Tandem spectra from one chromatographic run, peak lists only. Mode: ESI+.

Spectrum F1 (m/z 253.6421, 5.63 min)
107.0867(16%) | 132.0995(17%) | 133.0865(17%) | 143.0873(26%) | 144.0940(17%) | 147.1135(20%) |
148.1196(21%) | 169.0662(41%) | 170.0822(19%) | 171.1185(18%) | 172.0673(15%) | 188.1360(18%) |
191.0649(26%) | 193.0227(20%) | 193.0550(15%) | 194.0999(19%) | 197.1125(17%) | 202.1106(21%) |
205.0513(19%) | 206.1153(37%) | 215.0618(20%) | 224.1213(100%) | 225.1277(22%) | 233.1256(44%) |
242.1310(53%) | 243.0625(26%) | 244.8555(22%) | 245.8775(15%)

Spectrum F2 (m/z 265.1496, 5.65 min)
143.0544(8%) | 148.0707(9%) | 168.0793(8%) | 175.0266(9%) | 176.0827(11%) | 178.0872(8%) |
181.0934(7%) | 190.0860(10%) | 194.0950(16%) | 199.1085(8%) | 201.1536(12%) | 201.8534(8%) |
213.0613(9%) | 215.1184(37%) | 221.1779(8%) | 224.1242(100%) | 233.1004(16%) | 233.1263(98%) |
234.1329(19%) | 242.1340(79%) | 243.0806(7%) | 243.1397(8%) | 252.1475(8%) | 254.1485(52%) |
255.2007(7%) | 256.1472(13%) | 263.1440(23%) | 265.1502(13%)

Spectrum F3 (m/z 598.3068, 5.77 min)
129.0496(13%) | 161.1362(10%) | 197.0740(10%) | 307.1174(12%) | 316.6707(10%) | 475.2535(15%) |
493.2660(24%) | 494.2703(14%) | 495.2697(12%) | 499.2620(11%) | 501.2798(14%) | 511.2716(51%) |
513.2820(21%) | 529.2891(20%) | 530.2833(16%) | 549.3184(12%) | 559.3341(15%) | 573.3286(13%) |
575.2944(100%) | 576.2971(44%) | 577.3079(25%) | 577.3588(11%) | 578.2936(13%) | 579.3687(10%) |
593.3005(41%) | 595.2512(11%) | 595.3165(28%) | 596.3596(12%)

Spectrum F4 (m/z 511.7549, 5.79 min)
81.0696(6%) | 159.1171(9%) | 161.1295(7%) | 171.1138(5%) | 175.1456(7%) | 177.1663(7%) |
201.0030(11%) | 215.1809(7%) | 279.0353(9%) | 280.0423(6%) | 327.1625(8%) | 335.0283(8%) |
411.2159(5%) | 425.0939(8%) | 437.3020(9%) | 448.2788(5%) | 473.3656(7%) | 481.0821(19%) |
482.1017(7%) | 491.2398(11%) | 492.2545(6%) | 500.2456(100%) | 500.7435(27%) | 501.2527(7%) |
501.7639(7%) | 509.2352(8%) | 509.3376(6%) | 510.2481(6%)

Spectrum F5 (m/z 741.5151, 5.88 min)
116.0715(8%) | 159.1115(7%) | 168.0773(12%) | 169.0768(6%) | 203.1773(5%) | 220.1063(11%) |
223.0907(6%) | 248.1138(9%) | 265.1333(7%) | 266.1148(5%) | 283.1375(100%) | 284.1408(17%) |
299.1280(10%) | 301.1461(12%) | 321.1451(5%) | 347.1216(6%) | 421.2100(5%) | 461.2662(5%) |
504.1459(5%) | 510.7513(5%) | 678.5526(5%) | 714.3199(5%) | 734.3228(5%) | 735.3872(7%) |
736.8479(5%) | 738.2636(7%) | 739.5002(9%) | 741.5198(66%)

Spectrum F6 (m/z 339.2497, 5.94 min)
84.0821(4%) | 85.0297(3%) | 93.0726(5%) | 113.0931(5%) | 114.0601(4%) | 115.0251(4%) |
135.1168(7%) | 142.0513(6%) | 155.0821(4%) | 163.9953(4%) | 171.1426(3%) | 177.1268(4%) |
198.1344(4%) | 218.1516(4%) | 232.0982(3%) | 274.7384(5%) | 279.1387(10%) | 288.0977(4%) |
304.6915(4%) | 307.1705(3%) | 316.1827(7%) | 319.1541(6%) | 319.2231(3%) | 320.1575(4%) |
327.0873(6%) | 331.1582(5%) | 337.6833(4%) | 339.2484(100%)

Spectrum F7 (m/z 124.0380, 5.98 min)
108.0403(5%) | 124.0398(100%)

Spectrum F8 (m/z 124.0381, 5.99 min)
105.0450(3%) | 113.9584(3%) | 124.0382(100%)

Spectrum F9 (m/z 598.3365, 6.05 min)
146.0585(14%) | 147.0521(8%) | 162.0525(51%) | 163.0591(8%) | 190.0479(23%) | 191.0574(8%) |
208.0304(12%) | 208.0582(100%) | 288.0057(10%) | 355.2599(7%) | 389.2752(10%) | 415.3381(8%) |
457.2721(8%) | 511.2650(8%) | 529.2775(13%) | 537.2540(14%) | 547.2889(21%) | 558.3450(8%) |
565.3079(24%) | 575.2887(79%) | 576.3057(9%) | 577.3100(9%) | 580.3268(11%) | 593.2968(8%) |
595.3564(8%) | 596.2902(9%) | 596.3901(10%) | 598.3410(29%)

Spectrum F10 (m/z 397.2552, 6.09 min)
81.0712(16%) | 98.9819(6%) | 120.0636(7%) | 135.0885(6%) | 143.0870(7%) | 154.0825(7%) |
185.1371(8%) | 208.1177(8%) | 209.0743(7%) | 211.1926(7%) | 217.1400(8%) | 237.1829(10%) |
253.1062(8%) | 271.0667(8%) | 291.1276(6%) | 291.3495(8%) | 292.2885(7%) | 293.0445(7%) |
297.2281(6%) | 315.6871(6%) | 331.1688(6%) | 350.2997(7%) | 352.1909(8%) | 381.3009(6%) |
386.2767(8%) | 395.2665(9%) | 395.3007(10%) | 397.2500(100%)

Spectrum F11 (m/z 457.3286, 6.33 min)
95.0848(29%) | 119.0861(28%) | 135.1181(23%) | 147.1159(45%) | 149.1329(47%) | 159.1153(65%) |
161.1332(49%) | 163.1500(22%) | 173.1317(26%) | 175.1448(41%) | 177.1594(32%) | 187.1467(36%) |
201.1647(28%) | 203.1773(25%) | 219.1422(23%) | 233.1515(27%) | 247.1685(25%) | 263.1620(26%) |
291.1958(29%) | 393.3183(25%) | 414.2730(24%) | 421.3199(33%) | 427.3189(31%) | 428.3241(31%) |
437.2961(34%) | 439.3157(62%) | 455.3130(45%) | 457.3325(100%)

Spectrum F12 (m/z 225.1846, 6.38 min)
98.9736(4%) | 99.0455(13%) | 125.9846(14%) | 129.1392(8%) | 143.9592(10%) | 149.1310(10%) |
155.0207(13%) | 158.0118(8%) | 161.0987(7%) | 164.9811(6%) | 171.1113(10%) | 176.0183(8%) |
181.9470(10%) | 183.9362(7%) | 184.9520(13%) | 191.1376(11%) | 204.0633(8%) | 207.1373(6%) |
225.1819(100%)

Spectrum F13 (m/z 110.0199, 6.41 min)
77.9988(100%) | 87.0047(49%) | 96.0090(22%) | 108.0218(27%) | 110.0220(24%)

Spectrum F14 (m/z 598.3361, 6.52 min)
162.0539(61%) | 163.0563(4%) | 190.0484(22%) | 208.0282(3%) | 208.0586(100%) | 209.0614(10%) |
355.2599(25%) | 356.2601(5%) | 575.3292(4%) | 580.3205(5%) | 598.3283(5%)

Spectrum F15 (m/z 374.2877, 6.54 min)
76.0416(7%) | 88.0569(7%) | 95.0839(6%) | 97.0637(6%) | 118.0498(15%) | 120.0905(8%) |
128.0620(6%) | 133.0348(6%) | 133.0966(8%) | 144.0650(6%) | 203.1019(7%) | 219.1299(6%) |
223.0483(6%) | 265.2206(7%) | 268.2600(13%) | 268.2882(8%) | 269.2675(12%) | 286.1193(6%) |
297.2043(7%) | 328.2464(10%) | 340.1663(8%) | 354.6732(6%) | 355.2587(13%) | 356.2705(12%) |
372.1475(9%) | 372.2661(7%) | 372.3134(10%) | 374.2917(100%)

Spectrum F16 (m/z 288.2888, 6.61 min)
82.0730(5%) | 95.0622(4%) | 109.0941(4%) | 122.0951(5%) | 131.0538(4%) | 147.1147(7%) |
157.0118(5%) | 175.0291(7%) | 193.0416(6%) | 224.1122(6%) | 224.9727(5%) | 226.1392(7%) |
228.1490(4%) | 235.1553(7%) | 240.2668(22%) | 247.3089(5%) | 252.2703(10%) | 252.7334(9%) |
259.1629(5%) | 267.1647(5%) | 269.2667(5%) | 270.2092(6%) | 270.2758(73%) | 274.1167(4%) |
275.1506(5%) | 276.1508(8%) | 277.1357(8%) | 288.2903(100%)

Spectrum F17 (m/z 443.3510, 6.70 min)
85.0231(28%) | 107.0869(26%) | 118.0832(65%) | 121.0992(38%) | 133.0999(38%) | 135.1150(33%) |
147.1147(54%) | 149.1339(52%) | 153.0896(21%) | 161.1275(23%) | 163.1449(35%) | 177.1620(48%) |
187.1471(20%) | 193.1566(23%) | 216.1888(23%) | 243.7770(22%) | 249.1826(31%) | 258.0718(26%) |
394.2829(27%) | 397.3420(21%) | 407.3336(32%) | 425.3000(22%) | 425.3421(79%) | 426.3322(22%) |
440.7358(20%) | 441.2570(34%) | 441.3408(46%) | 443.3524(100%)

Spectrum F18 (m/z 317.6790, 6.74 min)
107.0757(8%) | 165.0219(7%) | 169.0987(7%) | 197.0553(8%) | 207.1368(7%) | 216.1317(14%) |
225.1375(7%) | 226.1024(8%) | 234.1400(12%) | 234.9258(7%) | 244.1142(7%) | 251.1464(18%) |
253.1377(7%) | 259.0956(8%) | 261.0941(9%) | 283.1562(83%) | 286.1642(8%) | 295.1608(100%) |
295.2415(8%) | 296.1466(8%) | 296.6739(13%) | 297.1668(9%) | 303.2796(7%) | 304.1721(9%) |
306.1702(81%) | 306.6750(34%) | 307.1733(7%) | 315.1728(18%)

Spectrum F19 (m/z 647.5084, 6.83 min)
86.0638(5%) | 95.0853(5%) | 109.0995(5%) | 137.1336(5%) | 138.1326(5%) | 159.1196(5%) |
161.1278(5%) | 171.9968(4%) | 184.0718(11%) | 195.1797(5%) | 209.1512(5%) | 237.1741(5%) |
251.2352(6%) | 261.2191(12%) | 279.2299(88%) | 280.2337(20%) | 286.2785(6%) | 297.2436(67%) |
298.2435(12%) | 315.2512(100%) | 316.2565(19%) | 333.2632(52%) | 334.2661(12%) | 357.2835(4%) |
424.0938(5%) | 603.3208(11%) | 629.3568(5%) | 647.5051(5%)

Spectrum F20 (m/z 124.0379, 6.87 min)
78.0368(5%) | 102.9701(4%) | 124.0382(100%)

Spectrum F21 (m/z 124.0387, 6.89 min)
123.0534(42%) | 123.1188(4%) | 124.0383(100%) | 124.0851(46%)

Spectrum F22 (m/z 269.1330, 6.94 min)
76.0362(33%) | 81.0713(27%) | 95.0838(67%) | 109.0984(36%) | 115.9817(26%) | 123.1172(29%) |
136.9298(49%) | 154.9413(26%) | 169.0513(39%) | 170.9141(71%) | 174.9470(35%) | 180.9120(26%) |
190.9561(26%) | 210.9677(40%) | 213.9599(100%) | 215.9357(29%) | 215.9517(30%) | 216.1312(27%) |
226.9394(54%) | 236.0895(33%) | 244.9471(61%) | 247.2130(51%) | 249.1259(27%) | 255.9686(28%) |
256.1543(28%) | 260.1120(28%) | 262.2776(28%) | 263.1253(29%)

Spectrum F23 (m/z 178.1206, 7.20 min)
97.9914(7%) | 119.0464(9%) | 121.0967(5%) | 137.9248(5%) | 149.0080(13%) | 149.0568(6%) |
153.9360(15%) | 155.0294(7%) | 155.9256(10%) | 172.0287(8%) | 172.9735(7%) | 175.0856(9%) |
178.1213(100%)

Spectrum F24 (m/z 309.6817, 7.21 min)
123.1249(10%) | 135.1146(10%) | 173.1274(9%) | 185.1357(9%) | 223.1142(13%) | 234.1469(12%) |
243.1488(17%) | 244.1587(10%) | 248.1415(22%) | 249.1510(16%) | 257.1487(15%) | 258.1516(19%) |
259.1646(12%) | 264.0294(8%) | 266.1469(11%) | 267.1510(11%) | 278.1561(13%) | 287.1630(33%) |
288.6819(16%) | 289.1816(21%) | 293.2094(19%) | 296.1763(16%) | 298.1767(100%) | 298.6743(56%) |
299.1783(26%) | 306.1201(8%) | 307.1832(15%) | 307.6741(15%)

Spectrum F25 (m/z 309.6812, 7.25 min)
81.0697(8%) | 135.1183(8%) | 137.1327(7%) | 155.0348(7%) | 170.1919(8%) | 176.0663(10%) |
183.1060(9%) | 204.0984(13%) | 209.0928(9%) | 217.0505(10%) | 227.1931(7%) | 243.1537(7%) |
248.1387(49%) | 257.1427(8%) | 266.1523(21%) | 267.1682(7%) | 277.1285(7%) | 287.1674(22%) |
289.1826(15%) | 296.1635(30%) | 296.6761(9%) | 296.6941(9%) | 298.1736(100%) | 298.6735(51%) |
299.1788(23%) | 300.1968(9%) | 307.1144(9%) | 307.6899(21%)

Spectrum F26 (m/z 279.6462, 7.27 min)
83.0829(16%) | 86.0959(13%) | 99.9773(16%) | 123.1140(27%) | 130.9986(14%) | 136.9309(25%) |
149.0118(27%) | 163.0152(14%) | 167.0447(13%) | 176.9336(17%) | 181.0236(30%) | 184.0711(100%) |
190.9561(15%) | 192.9581(17%) | 213.9124(14%) | 216.9768(14%) | 225.9934(14%) | 229.9819(13%) |
236.9768(13%) | 240.0970(48%) | 240.9668(14%) | 266.8439(16%)

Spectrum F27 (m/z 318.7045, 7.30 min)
97.9932(8%) | 121.0983(9%) | 133.0966(11%) | 135.1151(7%) | 173.1281(7%) | 175.1456(7%) |
189.1608(10%) | 230.1483(7%) | 239.1545(11%) | 241.1309(9%) | 251.1452(7%) | 257.1538(7%) |
266.1748(9%) | 282.1461(10%) | 283.0907(6%) | 283.1525(37%) | 294.1580(18%) | 295.1194(6%) |
295.1636(72%) | 304.6983(9%) | 305.1970(6%) | 306.1740(43%) | 306.6682(6%) | 307.1964(100%) |
307.6981(25%) | 311.1571(8%) | 316.2052(15%) | 316.6982(8%)

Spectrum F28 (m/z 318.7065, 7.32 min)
80.8869(44%) | 86.0594(37%) | 109.1024(69%) | 147.1161(44%) | 165.0655(31%) | 184.0403(41%) |
209.1444(44%) | 219.1236(39%) | 239.1574(46%) | 244.9507(35%) | 248.1478(76%) | 251.1443(35%) |
256.1400(38%) | 257.1651(48%) | 281.2809(36%) | 282.1468(43%) | 284.1586(89%) | 287.0928(32%) |
287.1840(32%) | 294.1580(65%) | 295.1641(45%) | 296.1897(68%) | 301.1764(52%) | 306.1639(36%) |
306.6757(53%) | 307.1936(52%) | 307.6923(100%) | 315.9477(41%)

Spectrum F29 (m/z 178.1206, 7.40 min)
74.9320(10%) | 84.9341(5%) | 84.9604(14%) | 105.0349(10%) | 119.0468(16%) | 130.0044(12%) |
130.9986(13%) | 135.9240(8%) | 136.0844(15%) | 149.0091(39%) | 176.0513(5%) | 178.1226(100%)

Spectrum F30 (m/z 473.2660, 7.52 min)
133.1052(12%) | 136.9307(14%) | 145.9952(6%) | 149.0948(14%) | 176.9922(7%) | 189.1627(7%) |
192.9577(9%) | 194.9994(14%) | 210.9676(9%) | 228.9768(18%) | 263.1578(10%) | 299.2595(16%) |
313.2708(34%) | 314.2725(8%) | 354.2665(6%) | 364.9720(13%) | 415.2162(13%) | 433.2307(100%) |
434.2275(13%) | 439.3245(11%) | 442.7396(7%) | 449.1969(23%) | 451.7458(9%) | 455.3018(8%) |
456.3821(7%) | 467.2046(18%) | 471.3425(19%) | 473.2690(27%)

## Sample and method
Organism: Mus musculus
MS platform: maXis
Preparation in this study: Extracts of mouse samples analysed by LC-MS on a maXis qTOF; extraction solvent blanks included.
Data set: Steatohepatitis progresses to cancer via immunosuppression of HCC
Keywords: HCC, NAFLD, NASH
Accession: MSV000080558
